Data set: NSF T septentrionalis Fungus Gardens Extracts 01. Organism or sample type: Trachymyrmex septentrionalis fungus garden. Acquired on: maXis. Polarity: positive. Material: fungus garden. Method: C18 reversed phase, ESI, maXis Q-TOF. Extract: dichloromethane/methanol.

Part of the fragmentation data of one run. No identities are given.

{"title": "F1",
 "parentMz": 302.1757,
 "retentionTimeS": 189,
 "mz": [173.097, 179.089, 187.010, 193.099, 197.094, 202.115, 204.035, 206.073, 206.157, 216.122, 216.978, 218.119, 218.891, 220.165, 225.094, 227.120, 239.107, 243.177, 245.128, 255.240, 257.120, 257.147, 259.127, 268.974, 274.065, 286.108, 287.150, 300.162],
 "intensity": [20, 23, 31, 17, 75, 45, 43, 20, 69, 24, 20, 30, 18, 21, 74, 19, 100, 19, 20, 17, 82, 20, 22, 17, 18, 55, 17, 32]}

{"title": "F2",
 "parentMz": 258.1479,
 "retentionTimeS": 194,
 "mz": [170.070, 182.982, 185.099, 187.144, 195.082, 196.080, 197.064, 198.066, 199.071, 213.091, 214.090, 225.278, 237.091, 254.938],
 "intensity": [8, 12, 32, 6, 14, 9, 11, 30, 10, 100, 22, 4, 11, 12]}

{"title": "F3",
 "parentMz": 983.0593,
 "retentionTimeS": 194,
 "mz": [210.051, 284.100, 298.204, 398.035, 467.005, 471.399, 493.034, 515.076, 526.514, 542.128, 552.486, 636.142, 657.030, 668.641, 677.814, 683.034, 720.099, 728.574, 739.341, 746.947, 853.023, 855.562, 922.004, 923.009, 924.010, 942.803, 943.987, 971.236],
 "intensity": [9, 12, 5, 7, 8, 12, 9, 7, 6, 6, 7, 5, 5, 5, 8, 6, 6, 9, 5, 7, 5, 8, 100, 29, 6, 6, 5, 6]}

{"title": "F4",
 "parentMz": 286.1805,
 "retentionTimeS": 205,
 "mz": [170.081, 172.111, 182.079, 184.023, 185.104, 195.080, 197.062, 197.096, 198.073, 212.170, 213.057, 213.092, 214.093, 215.104, 215.126, 221.099, 223.074, 224.073, 224.100, 225.090, 225.125, 229.114, 241.088, 242.091, 251.087, 271.090, 284.225, 284.300],
 "intensity": [12, 12, 14, 7, 18, 54, 13, 22, 16, 7, 5, 100, 31, 10, 7, 9, 24, 9, 10, 6, 7, 13, 95, 15, 8, 15, 9, 9]}

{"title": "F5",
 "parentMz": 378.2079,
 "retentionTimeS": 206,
 "mz": [163.060, 181.077, 184.028, 201.001, 202.078, 203.094, 205.101, 211.152, 214.076, 215.087, 216.089, 217.105, 218.105, 224.057, 225.166, 233.098, 234.100, 235.110, 243.080, 244.090, 244.133, 260.105, 261.096, 275.116, 281.124, 283.087, 322.051, 363.167],
 "intensity": [4, 4, 4, 5, 16, 4, 4, 4, 11, 100, 13, 65, 18, 4, 4, 14, 3, 5, 16, 3, 5, 12, 17, 4, 5, 4, 3, 4]}

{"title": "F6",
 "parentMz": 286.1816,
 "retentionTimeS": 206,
 "mz": [169.099, 178.075, 179.086, 181.027, 182.071, 185.097, 195.075, 198.070, 198.991, 207.085, 210.068, 211.088, 213.092, 214.096, 223.083, 224.085, 225.096, 225.147, 226.093, 226.157, 227.092, 241.085, 242.089, 242.139, 243.091, 266.129, 270.144, 284.121],
 "intensity": [8, 3, 13, 6, 7, 8, 11, 9, 6, 4, 8, 5, 100, 17, 7, 6, 18, 11, 5, 8, 3, 31, 12, 8, 8, 3, 8, 10]}

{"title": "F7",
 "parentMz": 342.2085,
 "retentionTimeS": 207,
 "mz": [176.154, 178.109, 181.063, 182.079, 184.084, 185.072, 186.092, 196.027, 197.093, 207.091, 210.073, 211.026, 211.108, 225.091, 226.069, 226.101, 227.098, 235.986, 243.103, 254.072, 258.169, 264.045, 281.024, 282.067, 291.081, 317.068, 321.208, 339.177],
 "intensity": [6, 5, 6, 5, 6, 7, 7, 10, 24, 13, 7, 6, 6, 100, 7, 14, 11, 8, 9, 8, 5, 7, 7, 10, 6, 13, 7, 6]}

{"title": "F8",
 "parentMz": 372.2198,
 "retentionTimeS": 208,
 "mz": [178.085, 179.087, 180.097, 181.062, 181.101, 182.069, 183.080, 196.089, 197.099, 198.102, 206.150, 207.083, 209.096, 219.089, 225.095, 226.097, 227.102, 237.092, 238.100, 255.105, 271.092, 279.982, 287.046, 317.061, 325.204, 354.214, 355.216, 370.235],
 "intensity": [6, 9, 5, 9, 13, 5, 11, 8, 43, 9, 4, 13, 19, 4, 80, 12, 7, 100, 10, 9, 4, 6, 5, 5, 5, 13, 4, 4]}

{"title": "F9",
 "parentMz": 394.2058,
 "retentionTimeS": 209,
 "mz": [165.084, 179.098, 181.102, 181.154, 182.073, 183.081, 194.074, 197.097, 209.094, 210.098, 211.077, 213.039, 218.156, 223.080, 225.093, 226.093, 237.094, 238.097, 243.996, 249.158, 270.101, 272.119, 280.117, 289.106, 313.131, 331.140, 332.137, 335.173],
 "intensity": [7, 7, 14, 6, 9, 8, 7, 47, 25, 7, 7, 11, 29, 8, 100, 11, 74, 18, 8, 6, 6, 7, 9, 9, 9, 18, 7, 6]}

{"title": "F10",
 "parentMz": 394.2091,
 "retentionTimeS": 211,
 "mz": [179.088, 179.993, 183.082, 195.083, 196.093, 197.101, 198.101, 207.083, 207.975, 209.098, 210.075, 210.105, 211.080, 218.158, 225.095, 225.988, 226.100, 237.097, 238.101, 244.002, 257.128, 295.067, 303.148, 313.126, 314.132, 331.138, 332.148, 360.190],
 "intensity": [14, 6, 8, 8, 7, 39, 10, 14, 19, 30, 14, 9, 7, 19, 85, 13, 19, 100, 20, 8, 6, 6, 6, 32, 12, 81, 10, 6]}

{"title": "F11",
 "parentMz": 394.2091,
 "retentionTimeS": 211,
 "mz": [179.087, 186.049, 189.004, 189.973, 197.102, 207.084, 208.092, 209.102, 210.073, 210.104, 210.150, 211.077, 218.160, 221.043, 225.097, 226.100, 237.096, 238.099, 239.105, 244.000, 253.096, 261.927, 261.964, 277.939, 313.130, 314.133, 331.139, 332.142],
 "intensity": [6, 4, 9, 5, 25, 18, 7, 18, 14, 5, 4, 4, 19, 4, 64, 11, 81, 10, 5, 39, 4, 5, 5, 4, 25, 12, 100, 15]}

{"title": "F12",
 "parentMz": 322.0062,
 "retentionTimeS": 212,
 "mz": [170.995, 189.004, 189.098, 198.008, 202.096, 205.089, 207.974, 208.035, 209.005, 225.990, 227.980, 228.877, 232.007, 244.000, 245.078, 245.202, 247.039, 248.092, 256.004, 257.001, 262.001, 263.019, 273.102, 276.135, 278.172, 280.108, 281.017, 303.143],
 "intensity": [26, 53, 11, 12, 10, 7, 12, 14, 9, 36, 16, 15, 15, 100, 11, 7, 10, 9, 11, 9, 7, 14, 10, 10, 15, 11, 8, 16]}

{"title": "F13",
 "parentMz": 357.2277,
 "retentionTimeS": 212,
 "mz": [176.101, 179.089, 189.022, 199.132, 202.113, 208.087, 216.128, 217.132, 222.109, 225.099, 225.985, 227.151, 238.094, 239.074, 244.003, 245.152, 250.159, 257.083, 260.138, 261.159, 268.019, 279.143, 298.234, 321.185, 324.218, 337.177, 339.224, 355.131],
 "intensity": [10, 8, 12, 10, 86, 9, 100, 22, 10, 9, 12, 8, 9, 14, 14, 13, 26, 8, 8, 12, 8, 9, 20, 10, 14, 17, 8, 9]}

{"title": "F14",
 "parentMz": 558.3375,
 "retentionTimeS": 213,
 "mz": [174.106, 195.119, 238.083, 244.878, 245.028, 248.104, 263.143, 264.147, 265.148, 279.988, 296.092, 305.116, 310.991, 315.116, 326.401, 333.921, 353.188, 360.199, 361.193, 367.218, 383.255, 386.943, 389.146, 408.126, 423.036, 510.790, 542.157, 542.267],
 "intensity": [7, 8, 12, 8, 7, 11, 95, 16, 14, 8, 10, 8, 8, 7, 7, 10, 12, 100, 13, 9, 7, 9, 10, 7, 7, 10, 7, 8]}

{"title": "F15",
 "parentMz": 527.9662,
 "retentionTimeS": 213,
 "mz": [191.958, 203.069, 207.984, 218.156, 225.987, 227.991, 229.037, 231.047, 243.958, 243.996, 244.955, 260.160, 261.022, 261.104, 261.963, 267.166, 279.981, 280.978, 336.145, 340.976, 343.003, 358.991, 359.998, 376.998, 377.036, 377.998, 378.993, 395.995],
 "intensity": [10, 10, 22, 10, 52, 18, 11, 12, 10, 100, 10, 11, 10, 10, 11, 10, 10, 13, 10, 17, 10, 20, 12, 32, 12, 16, 16, 11]}

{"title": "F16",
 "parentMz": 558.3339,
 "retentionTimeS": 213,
 "mz": [163.094, 199.148, 213.123, 237.034, 240.137, 263.141, 264.138, 267.112, 289.052, 305.126, 320.979, 321.225, 323.998, 327.208, 343.141, 346.252, 360.198, 361.198, 382.169, 407.990, 409.204, 413.159, 444.946, 472.992, 491.887, 502.111, 521.036, 555.338],
 "intensity": [10, 15, 8, 8, 9, 83, 15, 9, 9, 8, 13, 13, 9, 15, 9, 8, 100, 25, 8, 9, 13, 13, 12, 8, 8, 11, 9, 13]}

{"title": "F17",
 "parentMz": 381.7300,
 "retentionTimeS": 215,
 "mz": [177.108, 183.144, 197.048, 201.094, 201.164, 207.061, 213.099, 228.167, 240.110, 249.106, 259.082, 260.970, 266.820, 277.199, 286.077, 304.121, 306.153, 307.087, 321.111, 324.204, 328.668, 331.126, 334.133, 336.252, 339.052, 343.112, 359.187, 359.693],
 "intensity": [22, 31, 24, 19, 23, 34, 23, 26, 68, 26, 22, 19, 18, 20, 21, 22, 22, 23, 29, 23, 26, 31, 31, 23, 22, 26, 100, 21]}

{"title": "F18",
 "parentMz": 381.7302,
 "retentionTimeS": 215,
 "mz": [183.150, 196.093, 214.094, 228.123, 229.074, 233.064, 240.115, 249.036, 255.189, 262.124, 277.107, 284.881, 289.118, 291.058, 293.180, 311.090, 318.111, 324.200, 338.173, 359.188, 359.682, 360.685, 361.176, 363.245, 370.881, 375.198, 380.219],
 "intensity": [24, 27, 34, 37, 25, 25, 100, 22, 22, 37, 30, 25, 28, 25, 25, 24, 25, 22, 35, 31, 26, 29, 23, 24, 23, 25, 28]}

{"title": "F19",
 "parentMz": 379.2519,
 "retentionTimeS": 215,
 "mz": [177.134, 205.145, 217.102, 245.049, 247.996, 249.104, 258.904, 262.126, 274.965, 280.187, 282.192, 289.945, 294.963, 298.146, 301.108, 303.138, 307.185, 308.151, 314.006, 325.141, 335.205, 341.126, 359.192, 359.690, 362.216, 365.141, 365.184, 369.143],
 "intensity": [58, 55, 85, 44, 51, 57, 49, 58, 60, 77, 43, 46, 43, 40, 50, 79, 44, 34, 67, 59, 46, 40, 76, 100, 38, 65, 73, 66]}

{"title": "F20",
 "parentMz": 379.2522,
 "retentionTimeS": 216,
 "mz": [178.121, 183.152, 200.116, 217.103, 221.044, 233.070, 233.983, 235.077, 243.098, 250.057, 257.977, 262.102, 265.096, 282.099, 286.271, 289.109, 298.128, 305.075, 318.039, 319.217, 328.154, 339.116, 339.223, 345.274, 352.186, 359.194, 377.153, 377.228],
 "intensity": [55, 73, 41, 43, 47, 49, 43, 73, 62, 100, 50, 62, 67, 88, 50, 35, 50, 61, 55, 33, 57, 73, 77, 40, 46, 39, 47, 43]}

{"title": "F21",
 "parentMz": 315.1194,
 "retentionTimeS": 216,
 "mz": [164.174, 186.046, 187.017, 187.071, 188.118, 196.078, 197.063, 198.091, 210.092, 211.098, 213.057, 214.070, 214.122, 218.157, 234.060, 237.165, 242.064, 249.095, 249.157, 252.047, 253.054, 264.085, 270.060, 271.060, 290.053, 290.073, 296.199, 297.176],
 "intensity": [11, 16, 8, 11, 13, 10, 14, 9, 9, 11, 8, 22, 11, 89, 9, 10, 29, 12, 9, 31, 21, 11, 100, 16, 8, 10, 12, 10]}

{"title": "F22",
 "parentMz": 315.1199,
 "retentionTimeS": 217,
 "mz": [164.113, 190.079, 206.949, 208.075, 208.090, 214.073, 218.126, 218.156, 219.158, 223.050, 224.057, 225.059, 225.943, 237.087, 242.067, 243.071, 249.103, 252.053, 253.048, 253.196, 269.079, 270.060, 271.062, 276.120, 279.964, 288.089, 313.042, 315.115],
 "intensity": [13, 13, 8, 9, 9, 16, 10, 44, 11, 11, 46, 20, 9, 8, 45, 14, 9, 16, 9, 8, 9, 100, 12, 9, 8, 10, 8, 12]}

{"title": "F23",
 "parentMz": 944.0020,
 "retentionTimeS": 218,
 "mz": [283.103, 293.139, 340.990, 343.205, 373.159, 379.235, 415.946, 441.207, 454.073, 511.014, 514.041, 536.009, 583.861, 613.095, 626.979, 635.951, 636.246, 667.149, 676.904, 695.130, 697.899, 715.410, 721.033, 732.178, 742.988, 795.084, 824.021, 860.731],
 "intensity": [100, 43, 32, 37, 48, 40, 55, 38, 33, 53, 44, 59, 51, 46, 38, 34, 41, 47, 67, 54, 34, 50, 40, 48, 34, 53, 68, 38]}

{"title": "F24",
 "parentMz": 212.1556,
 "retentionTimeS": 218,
 "mz": [167.084, 171.081, 178.119, 179.085, 181.067, 181.981, 183.082, 183.152, 189.067, 195.095, 196.172, 197.063, 197.106, 206.070, 207.084, 210.130],
 "intensity": [12, 22, 31, 53, 38, 34, 100, 34, 31, 12, 46, 56, 22, 52, 23, 80]}

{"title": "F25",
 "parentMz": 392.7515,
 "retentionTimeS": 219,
 "mz": [174.990, 183.080, 184.153, 196.005, 205.124, 208.102, 209.100, 212.154, 212.207, 213.096, 225.096, 237.093, 241.088, 255.104, 271.096, 273.976, 276.021, 282.166, 298.085, 313.125, 314.136, 323.933, 324.196, 325.200, 331.134, 332.140, 377.174, 391.212],
 "intensity": [12, 9, 9, 13, 10, 9, 10, 19, 14, 16, 54, 14, 20, 10, 10, 13, 13, 10, 11, 14, 16, 10, 52, 24, 100, 16, 13, 18]}

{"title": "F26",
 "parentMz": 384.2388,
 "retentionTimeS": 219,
 "mz": [178.122, 183.149, 184.150, 184.175, 197.869, 205.133, 218.152, 219.085, 219.111, 225.052, 225.092, 237.094, 248.137, 250.183, 256.154, 258.196, 269.122, 270.123, 274.231, 284.190, 293.200, 295.189, 302.176, 304.039, 326.204, 351.096, 367.231, 376.225],
 "intensity": [14, 85, 22, 4, 5, 100, 4, 8, 5, 4, 4, 5, 6, 4, 4, 4, 35, 5, 4, 4, 6, 6, 4, 5, 4, 4, 13, 4]}

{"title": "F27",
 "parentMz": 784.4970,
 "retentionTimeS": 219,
 "mz": [177.113, 221.147, 265.090, 281.074, 283.096, 283.972, 293.113, 309.202, 311.209, 315.038, 374.992, 397.018, 410.964, 419.137, 420.888, 489.992, 494.092, 510.444, 547.979, 551.837, 583.164, 584.471, 588.962, 606.898, 609.024, 685.010, 691.238, 767.489],
 "intensity": [100, 33, 26, 32, 35, 35, 33, 50, 36, 25, 26, 29, 25, 29, 26, 34, 35, 37, 27, 29, 35, 26, 26, 28, 25, 30, 35, 32]}

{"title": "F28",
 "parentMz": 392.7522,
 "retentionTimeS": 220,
 "mz": [177.119, 182.084, 202.122, 207.083, 207.123, 225.092, 226.094, 237.094, 237.151, 238.099, 241.088, 242.093, 243.095, 248.165, 255.105, 257.141, 261.002, 271.095, 291.157, 313.139, 324.196, 325.210, 331.138, 332.137, 352.009, 353.047, 354.098, 376.200],
 "intensity": [14, 9, 8, 8, 8, 27, 7, 30, 8, 8, 23, 8, 9, 7, 13, 7, 9, 19, 7, 7, 37, 11, 100, 17, 8, 7, 7, 7]}

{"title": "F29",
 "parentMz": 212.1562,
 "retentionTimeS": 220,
 "mz": [165.076, 169.097, 179.065, 179.085, 181.066, 182.076, 183.075, 196.109, 197.101, 198.103, 199.118, 207.085, 210.134],
 "intensity": [41, 33, 40, 77, 100, 66, 34, 16, 21, 18, 22, 32, 25]}

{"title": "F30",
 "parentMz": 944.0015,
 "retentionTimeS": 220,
 "mz": [205.150, 206.822, 275.137, 283.094, 283.118, 317.100, 363.350, 390.990, 393.155, 394.255, 426.995, 435.004, 443.891, 472.878, 494.300, 509.916, 601.028, 607.100, 628.138, 642.665, 643.858, 677.080, 703.954, 721.101, 794.050, 882.918, 922.009, 943.992],
 "intensity": [17, 11, 11, 12, 15, 12, 12, 13, 13, 13, 14, 15, 13, 12, 14, 13, 14, 10, 14, 12, 10, 14, 12, 10, 12, 12, 27, 100]}

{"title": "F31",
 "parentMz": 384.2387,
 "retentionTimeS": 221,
 "mz": [171.090, 175.113, 178.119, 183.152, 194.084, 198.002, 200.094, 202.174, 205.133, 209.097, 213.058, 213.096, 219.079, 225.090, 237.096, 239.112, 251.148, 267.090, 269.118, 274.020, 278.244, 280.109, 304.048, 312.088, 351.229, 366.220, 379.221, 382.208],
 "intensity": [13, 10, 18, 100, 8, 10, 8, 10, 91, 19, 9, 8, 12, 10, 29, 11, 14, 8, 60, 9, 11, 8, 8, 8, 8, 8, 8, 12]}

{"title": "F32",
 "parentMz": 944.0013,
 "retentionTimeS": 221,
 "mz": [185.098, 233.086, 265.087, 266.814, 274.015, 284.134, 309.185, 365.939, 513.219, 534.976, 567.223, 580.405, 583.232, 606.931, 613.117, 630.579, 647.908, 679.787, 681.166, 698.284, 758.848, 779.280, 801.070, 801.296, 803.936, 805.146, 882.174, 944.011],
 "intensity": [10, 10, 9, 16, 11, 10, 10, 14, 13, 12, 9, 13, 9, 11, 10, 10, 11, 14, 10, 10, 9, 10, 10, 9, 16, 10, 13, 100]}

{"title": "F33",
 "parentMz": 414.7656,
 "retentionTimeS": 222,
 "mz": [181.100, 183.159, 187.072, 195.994, 202.118, 221.986, 232.135, 233.083, 234.109, 237.094, 238.111, 239.150, 245.143, 270.185, 278.135, 294.128, 302.978, 312.128, 327.143, 343.133, 350.239, 352.152, 368.216, 369.219, 375.195, 392.237, 412.188, 413.210],
 "intensity": [18, 28, 17, 27, 17, 22, 16, 100, 18, 56, 17, 19, 25, 21, 19, 24, 19, 26, 16, 40, 18, 18, 27, 21, 18, 17, 20, 22]}

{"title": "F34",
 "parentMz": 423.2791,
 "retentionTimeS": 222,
 "mz": [197.098, 208.021, 211.076, 211.118, 218.104, 225.092, 227.107, 237.093, 240.117, 255.101, 256.104, 305.114, 313.129, 324.197, 325.132, 325.200, 327.116, 331.137, 332.138, 333.159, 343.137, 344.130, 359.130, 361.148, 381.018, 381.167, 403.210, 404.216],
 "intensity": [17, 12, 29, 12, 20, 55, 13, 16, 22, 12, 14, 14, 14, 100, 12, 12, 29, 30, 19, 12, 47, 17, 18, 24, 14, 37, 41, 19]}

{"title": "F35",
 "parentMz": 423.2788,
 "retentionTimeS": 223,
 "mz": [193.067, 211.075, 212.080, 213.095, 218.156, 225.095, 237.096, 239.109, 255.101, 262.125, 282.055, 287.110, 299.108, 300.168, 305.119, 317.118, 318.174, 319.135, 324.202, 325.203, 327.128, 331.136, 332.140, 343.137, 361.144, 381.173, 403.720, 421.201],
 "intensity": [12, 90, 11, 40, 10, 88, 39, 11, 9, 16, 26, 10, 12, 18, 10, 40, 10, 11, 100, 29, 15, 65, 24, 40, 20, 17, 11, 10]}

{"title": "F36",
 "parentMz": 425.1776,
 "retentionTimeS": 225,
 "mz": [179.090, 182.076, 183.082, 195.082, 197.101, 210.069, 211.078, 212.079, 213.093, 225.093, 226.098, 227.115, 237.093, 238.097, 257.113, 282.063, 299.106, 303.148, 305.120, 317.121, 318.121, 324.200, 331.137, 332.140, 333.142, 343.137, 344.136, 366.156],
 "intensity": [10, 17, 7, 11, 23, 7, 64, 11, 52, 100, 17, 11, 25, 11, 7, 23, 14, 9, 26, 24, 7, 35, 24, 10, 8, 26, 8, 7]}

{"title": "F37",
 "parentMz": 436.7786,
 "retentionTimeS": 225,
 "mz": [200.134, 225.093, 225.163, 237.097, 252.107, 267.015, 274.120, 280.133, 283.176, 287.076, 309.202, 329.068, 336.073, 338.205, 343.133, 344.142, 345.149, 357.153, 373.145, 388.114, 388.159, 390.135, 391.143, 395.202, 404.205, 419.210, 421.165, 435.204],
 "intensity": [41, 31, 43, 39, 27, 23, 43, 29, 37, 51, 37, 28, 40, 29, 100, 24, 27, 23, 75, 26, 27, 34, 69, 55, 33, 24, 27, 36]}

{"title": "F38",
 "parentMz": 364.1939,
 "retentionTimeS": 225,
 "mz": [166.072, 169.101, 178.080, 179.086, 180.065, 180.089, 181.067, 182.077, 185.097, 195.082, 197.099, 198.103, 207.084, 208.097, 210.071, 213.094, 217.107, 223.101, 225.092, 226.094, 229.200, 243.099, 252.050, 273.149, 303.040, 319.134, 323.090, 333.223],
 "intensity": [3, 5, 9, 22, 6, 6, 10, 11, 3, 5, 100, 17, 11, 4, 9, 9, 5, 4, 96, 13, 4, 5, 3, 3, 3, 3, 4, 4]}

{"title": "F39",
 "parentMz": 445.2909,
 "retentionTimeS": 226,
 "mz": [182.891, 189.048, 192.978, 202.107, 213.096, 216.124, 219.106, 219.143, 219.157, 221.141, 231.159, 243.117, 258.165, 273.028, 282.991, 283.046, 293.145, 309.179, 321.087, 351.130, 371.233, 375.119, 378.011, 384.732, 402.256, 425.223, 425.721, 426.227],
 "intensity": [79, 63, 63, 90, 75, 98, 83, 78, 80, 98, 85, 93, 66, 68, 81, 92, 66, 66, 61, 64, 75, 76, 78, 61, 61, 89, 100, 89]}

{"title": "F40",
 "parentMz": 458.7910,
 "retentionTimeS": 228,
 "mz": [177.135, 184.113, 200.131, 209.206, 214.098, 221.143, 224.165, 225.096, 237.096, 239.111, 256.108, 264.176, 284.113, 287.163, 324.203, 325.992, 336.258, 340.029, 346.167, 369.211, 373.097, 380.133, 393.201, 397.056, 407.019, 414.121, 423.304, 440.279],
 "intensity": [43, 60, 48, 63, 51, 49, 49, 57, 74, 51, 43, 45, 42, 55, 100, 45, 44, 67, 51, 43, 52, 47, 49, 43, 53, 58, 47, 54]}

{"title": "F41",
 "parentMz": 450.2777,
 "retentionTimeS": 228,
 "mz": [192.098, 225.097, 237.114, 249.107, 259.125, 270.146, 271.105, 295.826, 303.170, 306.941, 311.140, 321.221, 324.116, 339.208, 342.351, 343.184, 351.013, 354.208, 361.980, 363.170, 371.058, 388.100, 391.317, 401.330, 414.197, 437.236, 447.734, 448.247],
 "intensity": [48, 32, 51, 41, 36, 50, 37, 50, 47, 45, 32, 35, 33, 46, 45, 45, 33, 100, 42, 31, 33, 53, 51, 47, 46, 42, 74, 33]}

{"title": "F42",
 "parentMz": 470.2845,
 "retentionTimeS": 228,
 "mz": [182.073, 207.066, 208.139, 208.186, 221.148, 251.091, 277.093, 284.136, 299.056, 305.157, 314.827, 331.135, 347.176, 349.024, 350.184, 359.193, 381.692, 387.157, 402.055, 447.227, 448.224],
 "intensity": [37, 48, 38, 38, 60, 47, 100, 42, 36, 56, 49, 54, 37, 36, 45, 69, 51, 47, 36, 77, 42]}

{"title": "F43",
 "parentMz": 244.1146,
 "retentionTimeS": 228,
 "mz": [197.094, 201.129, 204.102, 216.098, 217.102, 218.095, 224.182, 228.098, 229.075, 229.111, 237.091, 239.128, 242.099, 244.116],
 "intensity": [5, 7, 2, 4, 5, 4, 5, 4, 5, 5, 6, 8, 11, 100]}

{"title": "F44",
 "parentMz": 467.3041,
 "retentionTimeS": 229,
 "mz": [177.109, 177.125, 182.118, 196.092, 205.100, 207.128, 211.155, 218.094, 221.131, 243.129, 253.051, 259.124, 260.134, 281.123, 285.133, 305.147, 305.171, 319.127, 321.122, 331.175, 339.230, 343.140, 362.026, 366.011, 366.097, 368.226, 376.010, 453.239],
 "intensity": [65, 59, 77, 82, 58, 60, 64, 60, 53, 67, 52, 55, 55, 100, 54, 55, 75, 51, 72, 78, 72, 59, 55, 65, 61, 53, 51, 52]}

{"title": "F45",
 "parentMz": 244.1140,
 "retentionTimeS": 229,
 "mz": [169.097, 181.064, 189.965, 201.054, 202.086, 207.087, 210.098, 211.098, 213.051, 215.086, 217.101, 223.074, 225.098, 229.092, 242.096, 244.114],
 "intensity": [5, 7, 4, 5, 3, 4, 8, 4, 4, 8, 5, 3, 6, 5, 9, 100]}

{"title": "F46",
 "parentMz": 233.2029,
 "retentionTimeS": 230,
 "mz": [178.079, 179.090, 180.993, 209.095, 210.101, 217.087, 218.154, 219.080, 225.098, 233.202],
 "intensity": [4, 4, 4, 4, 2, 14, 4, 5, 9, 100]}

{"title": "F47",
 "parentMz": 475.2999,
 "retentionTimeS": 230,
 "mz": [170.085, 197.099, 210.068, 225.096, 225.109, 230.009, 237.094, 239.111, 258.171, 263.083, 270.148, 273.147, 281.088, 313.126, 324.196, 331.135, 332.142, 339.230, 343.137, 343.215, 365.038, 376.195, 377.205, 379.232, 430.244, 431.249, 472.260, 473.256],
 "intensity": [19, 28, 18, 22, 26, 18, 97, 37, 16, 18, 22, 15, 21, 46, 22, 48, 35, 18, 51, 19, 19, 35, 25, 15, 57, 33, 100, 16]}

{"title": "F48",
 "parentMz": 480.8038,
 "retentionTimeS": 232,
 "mz": [177.117, 217.085, 218.160, 219.124, 222.095, 223.123, 225.094, 239.111, 239.157, 253.085, 254.088, 256.102, 287.999, 291.087, 324.197, 336.194, 343.137, 344.138, 359.249, 361.147, 362.178, 364.030, 372.216, 373.207, 381.255, 409.722, 435.228, 460.254],
 "intensity": [26, 19, 27, 18, 18, 24, 41, 46, 18, 59, 24, 19, 23, 25, 18, 32, 100, 68, 18, 75, 19, 18, 22, 18, 20, 19, 21, 32]}

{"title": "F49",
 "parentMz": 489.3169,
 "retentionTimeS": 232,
 "mz": [177.161, 180.092, 211.091, 221.142, 239.150, 262.125, 291.235, 304.105, 313.116, 319.031, 321.216, 328.067, 344.152, 346.148, 347.164, 391.027, 404.898, 419.221, 436.114, 437.256, 442.241, 443.246, 444.257, 445.227, 469.251, 469.744, 482.272, 487.225],
 "intensity": [55, 38, 37, 98, 56, 50, 29, 40, 50, 33, 35, 37, 34, 35, 47, 41, 30, 30, 33, 35, 100, 34, 50, 36, 47, 33, 43, 31]}

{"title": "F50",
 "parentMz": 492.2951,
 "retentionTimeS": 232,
 "mz": [177.115, 203.081, 243.008, 244.130, 261.133, 265.182, 268.008, 269.921, 277.121, 282.941, 287.148, 317.086, 332.996, 336.193, 337.192, 339.223, 344.135, 347.155, 353.203, 355.163, 375.212, 391.196, 410.904, 431.756, 434.531, 469.744, 489.199],
 "intensity": [73, 51, 61, 63, 54, 45, 42, 45, 49, 47, 69, 54, 40, 51, 46, 41, 51, 52, 45, 44, 45, 100, 47, 45, 64, 69, 49]}

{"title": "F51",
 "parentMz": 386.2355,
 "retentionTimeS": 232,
 "mz": [180.094, 181.102, 182.091, 194.075, 195.101, 195.115, 197.097, 207.082, 209.100, 210.069, 211.067, 224.904, 225.093, 226.095, 231.126, 235.089, 237.090, 242.979, 248.225, 255.102, 263.208, 271.204, 284.100, 287.136, 311.148, 331.133, 354.208, 355.211],
 "intensity": [6, 6, 7, 10, 5, 5, 27, 9, 9, 9, 5, 7, 100, 14, 5, 10, 75, 6, 5, 17, 8, 6, 5, 4, 4, 5, 28, 10]}
